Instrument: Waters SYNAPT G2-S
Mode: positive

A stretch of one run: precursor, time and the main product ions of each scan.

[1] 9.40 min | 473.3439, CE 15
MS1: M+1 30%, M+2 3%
413.473(0.01)
473.343(1.00)

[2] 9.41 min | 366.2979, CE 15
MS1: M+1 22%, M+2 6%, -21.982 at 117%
109.103(0.61)
123.067(0.52)
132.078(0.65)
184.888(0.79)
203.055(0.54)
213.115(0.57)
219.042(0.46)
231.117(0.39)
337.940(1.00)
348.323(0.48)

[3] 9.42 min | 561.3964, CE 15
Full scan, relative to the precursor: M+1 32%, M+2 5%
145.089(0.14)
281.296(1.00)
282.277(0.25)
282.298(0.19)
357.020(0.21)
360.116(0.40)
366.812(0.18)
517.191(0.19)
561.388(0.20)
561.399(0.48)

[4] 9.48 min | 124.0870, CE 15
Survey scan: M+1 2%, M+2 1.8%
109.078(0.41)
124.086(1.00)
124.091(0.84)

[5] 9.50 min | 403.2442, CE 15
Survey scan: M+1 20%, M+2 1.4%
190.160(0.08)
200.863(0.14)
212.145(0.07)
232.901(0.06)
283.260(0.06)
284.262(0.12)
303.766(0.15)
320.004(0.06)
332.202(0.13)
403.249(1.00)

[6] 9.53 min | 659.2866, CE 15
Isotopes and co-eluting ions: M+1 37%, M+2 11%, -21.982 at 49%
191.794(0.51)
294.198(0.96)
329.666(0.58)
346.061(0.58)
436.729(0.63)
478.711(0.58)
531.454(0.58)
582.344(0.80)
647.938(0.52)
659.278(1.00)

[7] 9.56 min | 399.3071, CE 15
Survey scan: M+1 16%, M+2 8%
133.023(0.14)
207.067(0.09)
281.801(0.08)
283.262(0.41)
284.276(0.15)
286.838(0.09)
345.079(0.09)
351.845(0.14)
383.296(0.10)
399.302(1.00)

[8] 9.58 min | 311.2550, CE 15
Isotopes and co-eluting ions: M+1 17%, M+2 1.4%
140.042(0.06)
157.075(0.05)
159.016(0.13)
186.062(0.07)
186.123(0.11)
283.847(0.07)
291.808(0.07)
302.279(0.06)
302.375(0.06)
311.254(1.00)

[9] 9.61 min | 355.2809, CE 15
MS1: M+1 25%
162.039(0.03)
173.077(0.02)
218.832(0.03)
286.106(0.02)
313.195(0.02)
317.188(0.02)
331.138(0.03)
332.657(0.02)
339.228(0.03)
355.281(1.00)

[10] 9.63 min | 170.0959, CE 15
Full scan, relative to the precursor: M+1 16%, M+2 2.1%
101.038(0.59)
128.061(0.48)
128.066(0.51)
151.052(0.56)
153.065(0.51)
154.071(1.00)
156.082(0.49)
157.080(0.80)
167.075(1.00)
170.094(0.76)

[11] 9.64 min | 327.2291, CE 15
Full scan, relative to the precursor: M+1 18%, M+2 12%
131.089(0.83)
165.940(0.55)
176.110(0.47)
198.882(0.67)
200.996(0.57)
216.871(0.45)
243.113(1.00)
243.240(0.62)
246.878(0.93)
292.710(0.50)

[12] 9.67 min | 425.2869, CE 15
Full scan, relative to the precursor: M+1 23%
232.812(0.22)
232.897(0.18)
250.782(0.15)
257.756(0.14)
284.911(0.14)
302.143(0.32)
308.993(0.17)
374.744(0.18)
400.717(0.17)
425.286(1.00)

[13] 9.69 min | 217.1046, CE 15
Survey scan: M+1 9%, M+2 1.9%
115.057(0.67)
143.077(0.73)
151.077(0.58)
161.085(0.58)
161.107(0.73)
164.831(0.80)
188.118(0.40)
189.139(1.00)
190.035(0.45)
199.098(0.56)

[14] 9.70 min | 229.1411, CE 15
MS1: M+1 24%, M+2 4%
135.118(0.39)
158.086(1.00)
184.073(0.71)
185.070(0.41)
189.078(0.39)
189.153(0.45)
191.128(0.39)
199.126(0.57)
212.086(0.52)
223.118(0.75)

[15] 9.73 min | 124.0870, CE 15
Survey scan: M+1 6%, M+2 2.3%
108.064(1.00)
124.087(0.85)

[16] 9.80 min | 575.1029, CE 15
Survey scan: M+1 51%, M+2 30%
179.842(0.33)
196.073(0.24)
246.906(0.27)
281.040(0.25)
361.803(0.23)
403.819(0.24)
445.650(0.24)
538.006(0.23)
542.219(0.23)
575.102(1.00)

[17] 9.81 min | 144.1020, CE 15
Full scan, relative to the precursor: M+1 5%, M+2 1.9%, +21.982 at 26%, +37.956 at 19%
103.954(0.17)
125.956(0.22)
131.063(0.14)
133.063(0.20)
144.100(1.00)

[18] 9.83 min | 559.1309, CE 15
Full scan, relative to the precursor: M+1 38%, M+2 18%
126.976(0.60)
156.039(0.90)
216.835(0.71)
258.915(1.00)
289.055(0.64)
351.160(0.69)
379.834(0.57)
428.450(0.86)
431.658(0.57)
467.261(0.71)

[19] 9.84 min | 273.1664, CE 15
107.062(0.49)
124.089(1.00)
180.081(0.62)
181.094(0.43)
189.117(0.61)
190.132(0.49)
192.138(0.51)
196.113(0.43)
197.130(0.46)
199.136(0.62)

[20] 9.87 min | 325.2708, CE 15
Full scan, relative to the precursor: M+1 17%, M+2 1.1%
125.885(0.19)
200.863(0.17)
202.160(0.13)
213.903(0.17)
217.882(0.13)
256.043(0.28)
290.059(0.22)
308.203(0.16)
314.760(0.26)
325.273(1.00)

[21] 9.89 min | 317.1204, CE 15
105.066(0.12)
149.113(0.16)
151.095(0.16)
233.145(0.13)
248.077(0.13)
250.146(0.11)
262.122(0.16)
267.142(0.11)
276.060(0.23)
317.125(1.00)

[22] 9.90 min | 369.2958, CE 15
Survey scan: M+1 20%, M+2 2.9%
111.091(0.19)
240.012(0.14)
241.044(0.12)
283.103(0.14)
283.264(0.12)
325.332(0.12)
327.073(0.16)
330.202(0.22)
342.095(0.14)
369.294(1.00)

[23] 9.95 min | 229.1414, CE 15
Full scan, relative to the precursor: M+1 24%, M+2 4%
130.068(0.39)
134.072(0.56)
143.059(0.82)
148.087(0.51)
171.090(0.49)
175.166(1.00)
176.150(0.70)
186.046(0.40)
186.103(0.72)
206.964(0.61)

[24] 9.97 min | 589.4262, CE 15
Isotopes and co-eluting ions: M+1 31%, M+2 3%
166.951(0.80)
174.935(0.93)
179.050(1.00)
225.087(0.67)
269.071(0.91)
271.024(0.50)
301.840(0.91)
407.243(0.61)
455.206(0.61)
568.827(0.70)

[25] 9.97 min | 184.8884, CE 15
106.065(0.75)
107.083(1.00)
121.078(0.88)
126.092(0.58)
143.071(0.58)
144.082(0.62)
157.082(0.79)
170.083(0.92)
173.111(0.75)
182.099(0.71)

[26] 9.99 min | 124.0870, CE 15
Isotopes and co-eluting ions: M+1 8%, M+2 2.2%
107.075(0.33)
115.900(0.33)
124.089(1.00)

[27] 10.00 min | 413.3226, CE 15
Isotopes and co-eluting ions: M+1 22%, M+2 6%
178.032(0.62)
196.773(0.24)
228.225(0.23)
249.856(0.21)
259.859(0.37)
297.276(0.25)
335.148(0.29)
336.060(0.31)
381.222(0.31)
413.328(1.00)

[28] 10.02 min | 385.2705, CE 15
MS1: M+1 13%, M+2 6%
100.113(0.57)
121.089(1.00)
122.928(0.48)
182.061(0.55)
183.083(0.55)
286.783(0.43)
298.280(0.52)
308.135(0.59)
330.163(0.48)
345.131(0.57)

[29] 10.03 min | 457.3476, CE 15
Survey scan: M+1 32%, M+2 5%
166.079(0.32)
224.035(0.44)
283.265(0.31)
307.131(0.57)
320.176(0.43)
339.257(0.38)
340.270(0.34)
389.929(0.35)
401.220(0.39)
457.351(1.00)

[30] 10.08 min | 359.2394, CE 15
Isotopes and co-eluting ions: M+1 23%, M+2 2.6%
120.082(0.02)
167.072(0.03)
212.825(0.02)
228.153(0.04)
261.138(0.02)
283.121(0.02)
290.040(0.02)
293.986(0.02)
313.203(0.03)
359.241(1.00)

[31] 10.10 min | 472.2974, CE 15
114.891(0.45)
184.960(1.00)
195.173(0.35)
200.867(0.83)
216.831(0.48)
268.845(0.43)
290.245(0.40)
311.075(0.58)
360.792(0.40)

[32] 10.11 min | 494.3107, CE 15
122.925(0.95)
184.890(0.58)
218.838(0.81)
283.263(0.77)
324.189(0.58)
347.052(1.00)
360.774(0.54)
378.132(0.73)
390.952(0.58)
427.215(0.77)

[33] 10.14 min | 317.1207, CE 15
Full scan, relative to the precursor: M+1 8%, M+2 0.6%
119.088(0.52)
154.925(0.46)
156.089(0.38)
175.120(0.68)
180.100(0.44)
184.891(0.56)
202.890(0.52)
257.223(0.44)
298.187(0.64)
310.921(1.00)

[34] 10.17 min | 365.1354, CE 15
119.084(0.77)
168.965(0.45)
179.231(1.00)
213.045(0.65)
228.091(0.65)
232.808(0.62)
270.130(0.46)
292.268(0.52)
347.239(0.35)
365.131(0.48)

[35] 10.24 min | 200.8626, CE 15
122.072(0.74)
135.090(0.55)
147.081(0.36)
158.094(0.77)
160.974(0.45)
162.101(1.00)
167.072(0.43)
174.102(0.75)
186.115(0.38)
188.118(0.92)

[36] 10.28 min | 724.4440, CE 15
154.098(0.19)
213.072(0.18)
368.867(0.13)
441.040(0.20)
447.027(0.13)
489.978(0.14)
534.676(0.13)
624.811(0.12)
712.887(0.12)
724.443(1.00)

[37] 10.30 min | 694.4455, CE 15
262.306(0.07)
265.109(0.06)
303.718(0.10)
311.295(0.09)
312.298(0.08)
419.390(0.13)
521.424(0.07)
522.647(0.08)
651.425(0.07)
694.442(1.00)

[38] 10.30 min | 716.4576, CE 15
106.950(0.51)
200.865(0.83)
226.952(0.47)
260.890(0.40)
501.084(1.00)
603.980(0.40)
627.064(0.52)
627.277(0.48)
650.433(0.47)
716.466(0.75)

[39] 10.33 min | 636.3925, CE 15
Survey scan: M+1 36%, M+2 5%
149.873(0.05)
158.963(0.05)
259.137(0.06)
356.843(0.06)
463.193(0.05)
469.283(0.05)
480.584(0.05)
528.154(0.05)
539.936(0.05)
636.394(1.00)

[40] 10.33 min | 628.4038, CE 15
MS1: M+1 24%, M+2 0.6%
122.924(0.03)
258.121(0.03)
400.892(0.03)
514.148(0.03)
554.356(0.03)
559.012(0.03)
593.868(0.04)
608.647(0.03)
613.904(0.03)
628.404(1.00)

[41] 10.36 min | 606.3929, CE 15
122.925(0.15)
147.067(0.25)
182.064(0.22)
200.860(0.24)
205.160(0.18)
370.277(0.14)
471.245(0.18)
565.015(0.16)
606.385(0.36)
606.400(1.00)

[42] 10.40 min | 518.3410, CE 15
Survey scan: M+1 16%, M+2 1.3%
173.103(0.03)
244.920(0.03)
253.142(0.06)
372.067(0.03)
416.306(0.03)
465.264(0.03)
472.015(0.03)
479.703(0.03)
496.305(0.03)
518.339(1.00)

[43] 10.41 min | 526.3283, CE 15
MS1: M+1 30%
166.100(0.51)
315.950(0.79)
326.998(0.90)
327.227(0.45)
389.208(0.51)
402.004(0.73)
433.773(0.46)
513.885(1.00)
523.731(0.63)
526.327(0.55)

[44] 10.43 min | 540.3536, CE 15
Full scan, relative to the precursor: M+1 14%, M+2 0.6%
105.067(0.28)
134.999(0.32)
200.861(0.67)
274.794(0.29)
283.260(0.52)
473.331(0.29)
474.828(1.00)
479.506(0.36)
488.910(0.30)
540.353(0.40)

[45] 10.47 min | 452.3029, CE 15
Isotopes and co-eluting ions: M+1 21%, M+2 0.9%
240.994(0.18)
337.397(0.46)
341.253(0.19)
355.122(0.20)
394.030(0.17)
403.767(0.21)
413.261(0.19)
427.671(0.19)
442.082(0.20)
452.302(1.00)

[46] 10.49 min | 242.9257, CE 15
116.976(0.58)
131.076(0.82)
133.089(0.78)
173.111(0.42)
185.103(0.47)
186.073(0.53)
189.103(1.00)
203.101(0.42)
213.115(0.44)
214.098(0.42)

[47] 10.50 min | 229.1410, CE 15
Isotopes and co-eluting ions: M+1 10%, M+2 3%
119.069(0.54)
144.079(0.54)
146.095(0.61)
148.088(1.00)
173.089(0.61)
175.108(0.61)
188.133(0.56)
198.088(0.68)
203.088(0.80)
229.141(0.78)

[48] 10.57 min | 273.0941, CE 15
110.997(0.53)
150.105(0.41)
162.037(0.33)
172.040(0.66)
176.144(0.43)
187.112(0.33)
198.128(1.00)
204.144(0.34)
230.141(0.41)
247.122(0.57)

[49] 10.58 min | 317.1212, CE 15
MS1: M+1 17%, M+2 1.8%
104.049(0.23)
173.029(0.31)
190.123(0.43)
213.144(0.40)
223.040(0.30)
236.050(0.33)
249.114(0.53)
317.116(1.00)

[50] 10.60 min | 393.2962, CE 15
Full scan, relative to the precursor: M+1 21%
176.981(0.34)
215.208(0.26)
252.251(0.24)
293.766(0.23)
302.283(0.21)
306.234(0.20)
344.916(0.24)
365.234(0.20)
386.444(0.22)
393.297(1.00)

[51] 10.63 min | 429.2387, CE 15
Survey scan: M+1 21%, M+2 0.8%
193.992(0.12)
310.278(0.16)
310.285(0.16)
311.294(1.00)
311.896(0.17)
312.295(0.28)
320.290(0.18)

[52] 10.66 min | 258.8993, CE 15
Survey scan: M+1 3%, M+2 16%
124.052(1.00)
128.064(0.56)
144.078(0.54)
173.909(0.50)
174.128(0.48)
186.128(0.79)
216.123(0.52)
241.118(0.69)
242.165(0.60)
244.107(0.50)

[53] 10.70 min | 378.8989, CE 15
131.087(1.00)
207.091(0.75)
216.831(1.00)
230.941(0.79)
247.025(1.00)

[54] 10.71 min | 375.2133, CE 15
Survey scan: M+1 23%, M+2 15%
171.114(0.38)
186.103(0.57)
238.046(0.95)
254.887(0.60)
292.201(0.38)
304.368(0.35)
332.119(1.00)
346.216(0.38)
375.219(0.88)

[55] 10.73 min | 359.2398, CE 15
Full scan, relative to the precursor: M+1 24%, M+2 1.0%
160.197(0.10)
162.083(0.09)
203.911(0.18)
219.165(0.09)
249.915(0.08)
263.894(0.08)
271.093(0.08)
318.394(0.10)
344.858(0.10)
359.238(1.00)

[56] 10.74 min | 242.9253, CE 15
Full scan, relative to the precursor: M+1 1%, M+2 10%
106.064(1.00)
116.094(0.51)
121.079(0.70)
121.090(0.45)
134.069(0.55)
199.101(0.68)
209.022(0.47)
212.116(0.51)
216.764(0.51)
218.838(0.53)

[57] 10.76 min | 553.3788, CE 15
194.993(0.11)
226.956(0.17)
233.039(0.13)
248.063(0.09)
267.859(0.15)
284.820(0.24)
348.904(0.13)
509.402(0.10)
546.737(0.11)
553.382(1.00)

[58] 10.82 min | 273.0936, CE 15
115.064(0.43)
118.065(0.53)
163.096(0.83)
175.018(0.51)
203.131(1.00)
214.124(0.54)
216.123(0.63)
230.141(0.77)
241.118(0.51)
255.123(0.46)

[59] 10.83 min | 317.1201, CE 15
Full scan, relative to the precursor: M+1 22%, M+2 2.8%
160.112(0.18)
166.931(0.14)
174.104(0.13)
174.113(0.07)
178.968(0.10)
193.087(0.10)
300.918(0.16)
314.952(0.09)
317.121(1.00)

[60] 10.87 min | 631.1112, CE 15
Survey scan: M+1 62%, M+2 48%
234.236(0.08)
345.675(0.06)
350.973(0.06)
410.875(0.10)
427.012(0.06)
484.191(0.05)
499.687(0.07)
529.093(0.06)
626.225(0.06)
631.111(1.00)

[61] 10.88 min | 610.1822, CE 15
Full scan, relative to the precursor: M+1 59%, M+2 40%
147.066(0.28)
221.083(0.36)
266.999(0.94)
281.050(0.49)
282.051(0.23)
355.068(1.00)
356.071(0.28)
357.068(0.27)
400.983(0.28)
401.984(0.23)

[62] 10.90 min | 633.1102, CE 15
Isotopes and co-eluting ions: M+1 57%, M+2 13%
124.921(0.08)
140.068(0.07)
242.927(0.08)
260.056(0.07)
363.087(0.09)
384.320(0.11)
403.882(0.07)
511.095(0.26)
608.642(0.07)
633.108(1.00)

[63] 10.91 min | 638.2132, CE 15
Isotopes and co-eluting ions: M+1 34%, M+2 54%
106.950(0.72)
112.896(0.56)
165.112(0.53)
174.935(0.53)
225.767(0.81)
351.073(0.61)
374.119(0.81)
398.711(1.00)
453.315(0.69)
502.824(0.86)

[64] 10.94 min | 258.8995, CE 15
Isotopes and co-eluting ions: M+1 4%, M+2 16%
104.056(0.30)
108.081(0.30)
108.115(0.36)
161.108(0.76)
174.114(0.30)
175.125(0.33)
189.118(0.38)
214.084(0.42)
218.168(1.00)
231.077(0.30)

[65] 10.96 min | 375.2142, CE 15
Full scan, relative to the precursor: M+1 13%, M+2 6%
265.060(0.68)
272.159(1.00)
308.157(0.97)
330.318(0.88)

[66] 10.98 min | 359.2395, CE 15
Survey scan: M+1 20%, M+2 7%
200.077(0.06)
240.904(0.06)
248.166(0.06)
287.157(0.07)
301.041(0.16)
319.083(0.08)
327.127(0.11)
332.298(0.07)
333.889(0.10)
359.241(1.00)

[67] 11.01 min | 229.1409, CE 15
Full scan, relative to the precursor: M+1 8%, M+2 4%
124.089(0.38)
128.061(0.42)
131.059(0.41)
174.124(1.00)
189.117(0.56)
195.114(0.46)
202.073(0.49)
202.079(0.50)
204.125(0.78)
229.144(0.95)

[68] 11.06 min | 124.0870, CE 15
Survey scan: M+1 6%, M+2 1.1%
102.038(0.23)
106.066(0.38)
108.077(0.24)
109.064(0.27)
124.085(1.00)

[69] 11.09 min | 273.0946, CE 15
146.098(0.95)
149.097(0.75)
151.096(0.49)
163.125(0.84)
172.112(0.49)
176.123(0.90)
180.081(1.00)
185.111(0.67)
188.118(0.84)
224.104(0.69)

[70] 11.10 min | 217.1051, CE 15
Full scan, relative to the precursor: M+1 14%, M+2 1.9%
118.054(0.63)
136.086(0.37)
143.073(0.39)
144.080(0.51)
162.101(1.00)
174.870(0.69)
175.099(0.47)
177.090(0.67)
190.158(0.76)
203.148(0.39)

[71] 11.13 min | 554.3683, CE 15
142.935(0.09)
361.054(0.08)
403.155(0.10)
470.660(0.20)
482.253(0.08)
483.581(0.16)
486.988(0.11)
492.255(0.11)
511.080(0.19)
554.367(1.00)

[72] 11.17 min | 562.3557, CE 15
190.911(0.90)
207.005(1.00)
232.815(0.79)
248.941(0.83)
258.900(0.62)
376.765(0.83)
383.126(0.79)
449.085(0.60)
473.306(0.64)
546.451(0.55)

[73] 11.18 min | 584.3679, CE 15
106.952(1.00)
108.947(0.13)
238.954(0.21)
274.861(0.29)
312.225(0.14)
321.096(0.16)
364.920(0.21)
409.700(0.15)

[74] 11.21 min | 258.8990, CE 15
121.849(0.66)
124.076(1.00)
132.059(0.67)
133.078(0.72)
135.002(0.86)
136.149(0.53)
144.090(0.56)
157.102(0.64)
161.112(0.61)
176.104(0.97)

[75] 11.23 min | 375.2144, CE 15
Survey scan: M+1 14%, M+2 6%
106.952(0.57)
145.006(0.48)
201.049(0.97)
229.194(1.00)
232.808(0.68)
255.229(0.61)
256.239(0.84)
334.250(0.65)
335.109(0.90)
368.414(0.71)

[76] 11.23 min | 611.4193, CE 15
106.951(0.16)
122.922(0.20)
238.888(0.14)
266.992(0.13)
281.053(0.17)
348.858(0.12)
355.069(0.21)
357.068(0.32)
498.267(0.17)
611.424(1.00)

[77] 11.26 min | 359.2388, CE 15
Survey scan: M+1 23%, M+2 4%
186.915(0.06)
193.216(0.05)
204.222(0.05)
216.099(0.06)
250.133(0.20)
278.278(0.07)
321.923(0.07)
326.148(0.08)
328.192(0.05)
359.240(1.00)

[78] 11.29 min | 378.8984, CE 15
107.987(0.57)
150.076(1.00)
156.069(0.54)
178.108(0.67)
194.999(0.67)
200.863(0.86)
249.048(0.75)

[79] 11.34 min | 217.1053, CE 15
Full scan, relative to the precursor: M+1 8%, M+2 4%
125.104(0.33)
143.072(0.49)
143.986(0.44)
163.101(1.00)
166.977(0.75)
181.037(0.26)
188.124(0.52)
189.120(0.63)

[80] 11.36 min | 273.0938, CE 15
135.083(0.45)
146.094(0.74)
157.063(0.62)
158.103(0.45)
176.147(1.00)
187.066(0.48)
190.065(0.50)
214.147(0.71)
256.160(0.45)
258.167(0.57)

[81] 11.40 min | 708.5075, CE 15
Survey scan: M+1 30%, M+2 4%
394.270(0.17)
439.200(0.38)
495.264(1.00)
551.319(0.29)
551.330(0.30)
552.326(0.17)
607.377(0.35)
607.389(0.38)
663.449(0.61)
664.447(0.32)

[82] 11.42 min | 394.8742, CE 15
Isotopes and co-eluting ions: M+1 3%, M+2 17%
106.066(0.55)
191.031(0.53)
200.860(0.98)
225.139(0.41)
281.079(0.47)
315.165(0.61)
324.153(0.39)
348.110(1.00)
357.012(0.41)
357.380(0.71)

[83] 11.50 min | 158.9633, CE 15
114.038(0.25)
117.070(0.22)
132.082(0.41)
143.064(0.37)
145.076(0.25)
147.079(1.00)

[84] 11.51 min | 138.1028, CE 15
111.085(1.00)

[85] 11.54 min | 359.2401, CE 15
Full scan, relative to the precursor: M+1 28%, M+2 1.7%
196.099(0.04)
203.105(0.05)
219.210(0.04)
229.180(0.07)
242.155(0.06)
281.135(0.04)
287.868(0.05)
347.008(0.06)
350.663(0.07)
359.240(1.00)

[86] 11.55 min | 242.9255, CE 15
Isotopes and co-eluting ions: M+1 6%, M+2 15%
106.039(0.84)
108.083(0.84)
122.064(1.00)
123.079(0.81)
139.064(0.68)
174.105(0.74)
196.783(0.94)
208.809(0.58)
213.093(0.61)
230.184(0.77)

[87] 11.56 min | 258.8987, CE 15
161.110(0.74)
196.109(0.74)
203.068(0.66)
204.134(0.97)
209.134(0.84)
216.135(0.53)
217.219(0.82)
219.113(1.00)
223.100(0.84)
242.143(0.74)

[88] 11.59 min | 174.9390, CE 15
108.067(0.49)
116.051(0.56)
116.064(0.54)
120.078(0.44)
123.080(0.51)
131.083(0.47)
136.023(0.88)
144.080(0.52)
147.015(1.00)
149.030(0.69)

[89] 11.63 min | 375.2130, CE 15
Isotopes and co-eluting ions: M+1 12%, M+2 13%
106.954(1.00)
190.130(0.27)
240.877(0.40)
302.184(0.27)
303.183(0.56)
321.990(0.44)
329.157(0.48)
375.215(0.29)

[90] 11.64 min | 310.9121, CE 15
170.947(0.50)
172.088(1.00)
184.099(0.75)
186.103(0.52)
188.116(0.70)
226.132(0.45)
228.137(0.67)
243.139(0.40)
270.280(0.50)

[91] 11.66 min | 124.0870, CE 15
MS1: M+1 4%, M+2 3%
107.059(0.30)
124.084(0.22)
124.089(1.00)

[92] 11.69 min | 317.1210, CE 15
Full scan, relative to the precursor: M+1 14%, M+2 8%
122.074(0.30)
137.060(0.37)
142.871(0.38)
159.116(0.28)
171.090(0.24)
189.927(0.25)
200.085(0.24)
227.176(0.52)
264.957(0.45)
317.123(1.00)

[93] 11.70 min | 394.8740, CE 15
134.096(0.55)
239.106(0.65)
259.128(0.60)
282.021(0.30)
289.022(0.33)
297.862(0.62)
300.848(0.57)
301.806(0.38)
355.154(0.77)
357.144(1.00)

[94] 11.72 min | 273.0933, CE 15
140.850(0.69)
143.928(0.55)
152.042(0.44)
153.918(0.69)
159.064(0.45)
159.994(0.58)
186.091(0.44)
214.867(1.00)
221.235(0.62)
267.986(0.58)

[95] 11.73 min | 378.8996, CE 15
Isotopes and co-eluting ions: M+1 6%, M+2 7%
133.099(1.00)
168.905(0.71)
189.890(0.87)
227.121(0.69)
246.084(0.63)
246.998(0.71)
250.112(0.84)
252.100(0.71)
282.128(0.63)
340.924(0.74)

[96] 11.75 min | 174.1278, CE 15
118.041(0.74)
118.060(0.91)
123.079(0.56)
130.065(0.88)
131.062(1.00)
131.072(0.82)
143.057(0.91)
150.812(0.68)
158.070(0.65)
158.097(0.71)

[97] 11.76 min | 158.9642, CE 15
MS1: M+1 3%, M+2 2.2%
107.129(0.45)
108.080(0.88)
116.050(0.95)
127.054(0.47)
131.072(0.48)
133.074(1.00)
142.066(0.43)
147.100(0.36)

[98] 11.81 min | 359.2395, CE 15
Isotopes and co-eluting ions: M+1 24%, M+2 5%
116.080(0.17)
128.825(0.12)
189.137(0.08)
220.116(0.08)
254.852(0.08)
276.056(0.08)
292.727(0.19)
319.915(0.09)
333.348(0.11)
359.240(1.00)

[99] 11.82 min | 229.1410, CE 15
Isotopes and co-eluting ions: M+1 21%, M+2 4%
117.934(0.44)
119.059(0.64)
132.077(0.39)
147.090(0.34)
149.106(0.66)
161.036(0.36)
170.083(0.44)
174.130(0.42)
188.115(0.29)
216.158(1.00)

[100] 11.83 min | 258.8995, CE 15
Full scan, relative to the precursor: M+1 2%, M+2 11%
104.049(0.68)
118.052(0.46)
129.070(0.46)
186.055(0.66)
190.098(0.46)
202.134(1.00)
203.131(0.63)
217.129(0.73)
240.174(0.71)
241.158(0.61)
